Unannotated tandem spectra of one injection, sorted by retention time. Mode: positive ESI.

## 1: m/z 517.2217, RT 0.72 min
203.0798:237;267.0782:999;273.1329:221.

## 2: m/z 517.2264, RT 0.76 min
203.0799:221;267.0784:999;273.1332:180.

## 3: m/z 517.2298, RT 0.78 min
203.0798:201;267.0783:999;273.1331:183.

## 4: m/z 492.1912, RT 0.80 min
203.0799:211;248.1020:231;267.0784:999.

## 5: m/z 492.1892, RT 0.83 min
181.0981:134;182.1015:88;203.0799:212;248.1025:220;267.0783:999.

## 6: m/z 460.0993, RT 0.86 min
139.0732:135;153.0889:77;181.0979:58;183.0999:75;203.0799:232;215.1259:214;216.0132:826;216.1292:137;267.0783:999.

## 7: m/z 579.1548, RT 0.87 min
203.0798:140;225.0617:55;267.0782:999;289.0602:249.

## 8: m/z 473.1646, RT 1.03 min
169.0412:192;229.0738:999;267.0780:199.

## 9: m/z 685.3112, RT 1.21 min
245.0816:227;257.0816:232;263.0925:150;275.0923:822;285.0767:434;303.0874:999;409.1777:166;427.1887:175;439.1880:489;457.1985:165.

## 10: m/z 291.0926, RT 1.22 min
90.9775:999;182.1014:68;215.0776:428;223.1061:200;245.0877:134.

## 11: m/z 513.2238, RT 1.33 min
245.0818:999;263.0925:610;271.0976:187;273.0770:315;289.1080:509;299.0924:470;317.1033:886;397.1775:883;415.1885:336;441.2038:225.

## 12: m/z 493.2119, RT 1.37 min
250.1175:60;266.0811:127;266.1119:75;284.0929:999;302.1035:613;493.2102:588.

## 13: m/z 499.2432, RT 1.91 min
110.0720:181;166.0616:81;178.1343:80;223.1556:77;234.1251:54;251.1511:999;499.2432:562.

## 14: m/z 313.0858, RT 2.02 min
168.0427:999;222.0620:381;249.0856:969;313.0840:820.

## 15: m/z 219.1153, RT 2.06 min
159.0924:999;160.0765:188;178.0848:72;188.0717:64;201.1030:287;202.0864:233;219.1133:979.

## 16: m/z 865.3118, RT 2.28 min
299.0703:65;317.0821:887;335.0927:557;345.0771:999;363.0877:340;559.1886:195.

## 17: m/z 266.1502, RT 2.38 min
83.0225:210;92.0480:13;135.0558:19;137.0692:13;144.0814:11;152.0801:33;180.0636:16;206.1160:43;223.1425:46;266.1483:999.

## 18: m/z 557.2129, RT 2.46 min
98.9761:202;158.9971:89;170.9971:129;189.0076:90;215.0598:154;293.0916:229;311.1022:112;321.0866:999;339.0973:460;511.2079:207.

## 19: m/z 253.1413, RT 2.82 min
86.0973:49;87.1006:27;184.1533:37;211.1449:125;212.1482:572;253.1416:999.

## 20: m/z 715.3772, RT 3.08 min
84.9606:160;285.1131:144;295.0970:98;303.1237:90;313.1082:999;331.1188:357;505.2351:143.

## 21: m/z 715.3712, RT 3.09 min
84.9606:164;285.1130:149;295.0969:91;303.1239:96;313.1082:999;331.1188:378;505.2349:141.

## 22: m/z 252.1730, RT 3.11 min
86.0972:573;98.0607:153;211.1445:999.

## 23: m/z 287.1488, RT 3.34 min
115.0760:42;131.0693:58;151.0733:395;163.0733:999;165.0890:104;181.0839:211;195.0997:136;225.1103:109;240.1296:265;246.1327:104.

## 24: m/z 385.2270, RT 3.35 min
122.0720:99;134.0607:70;147.0559:446;161.0716:378;203.1188:999;217.1344:548;245.1296:89;355.1776:160;357.2298:154;385.2217:772.

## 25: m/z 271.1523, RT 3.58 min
101.0605:46;153.1280:73;163.0733:250;165.0890:999;177.0891:58;195.1003:212;209.1152:78;253.0979:227;253.1181:51;271.1500:68.

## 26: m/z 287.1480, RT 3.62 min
120.0815:156;121.0849:135;151.0733:210;163.0733:999;165.0890:73;181.0839:214;195.0998:124;225.1102:112;246.1326:400;255.1500:120.

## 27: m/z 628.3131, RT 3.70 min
217.0816:55;293.1343:999;296.1300:209;325.1606:179;355.1713:329.

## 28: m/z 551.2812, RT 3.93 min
153.0891:91;177.0892:78;205.0817:152;207.0993:60;293.1340:50;337.1609:289;369.1873:131;413.2132:59;446.2002:66;551.2798:999.

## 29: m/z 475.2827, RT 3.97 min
110.0220:125;111.0298:125;138.0531:75;139.0609:96;152.0688:122;178.1209:83;290.1737:109;291.1814:102;416.2422:166;475.2811:999.

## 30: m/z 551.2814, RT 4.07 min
165.0891:140;195.0998:66;249.1080:309;261.1076:65;281.1343:98;293.1344:245;325.1609:116;337.1602:64;519.2520:47;551.2798:999.

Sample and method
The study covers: Epicoccum, Bacillus
Mass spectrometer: Q Exactive
Preparation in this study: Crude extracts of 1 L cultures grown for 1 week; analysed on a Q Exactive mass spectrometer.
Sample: time: 1 week; material: crude extract of culture
Project: Florida Citrus Strains crude extracts - 02212020
Repository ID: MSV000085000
